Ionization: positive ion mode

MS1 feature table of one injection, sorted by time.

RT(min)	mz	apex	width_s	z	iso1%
2.58	329.149	5.3e3	2	-	-
2.58	617.317	4.8e3	3	2	65
2.58	421.242	4.6e3	3	-	-
2.58	546.520	4.1e3	2	-	-
2.58	421.038	4.0e3	2	-	-
2.58	815.434	4.0e3	3	2	73
2.59	292.125	8.4e3	3	-	-
2.59	638.313	6.2e3	2	-	-
2.59	472.280	5.7e3	4	-	-
2.59	660.349	1.9e4	2	1	39
2.59	545.291	1.9e4	2	1	22
2.59	295.165	1.6e4	2	1	16
2.59	558.565	1.4e4	2	-	-
2.59	558.313	1.2e4	2	2	78
2.59	616.322	9.9e3	3	2	60
2.59	453.221	8.9e3	3	3	65
2.59	527.246	7.0e3	2	2	63
2.59	627.316	6.4e3	2	-	-
2.59	472.287	6.2e3	3	-	-
2.59	616.833	5.4e3	2	-	-
2.59	344.202	5.2e3	3	-	-
2.59	744.419	5.0e3	2	-	-
2.59	401.288	5.0e3	2	-	-
2.59	628.328	4.7e3	3	-	-
2.59	644.834	4.5e3	2	2	91
2.59	447.258	4.2e3	3	-	-
2.59	423.870	4.1e3	2	-	-
2.59	340.168	4.1e3	2	-	-
2.59	345.207	3.8e3	7	-	-
2.60	440.566	9.6e3	3	3	63
2.60	572.306	9.2e3	2	3	101
2.60	627.825	9.0e3	3	3	57
2.60	671.347	6.0e3	3	2	69
2.60	753.398	4.4e3	2	-	-
2.60	682.328	4.3e3	3	-	-
2.60	559.064	4.3e3	2	-	-
2.60	561.031	4.1e3	1	-	-
2.60	621.448	1.6e4	2	-	-
2.60	993.701	1.1e4	3	-	-
2.60	453.979	1.0e4	1	-	-
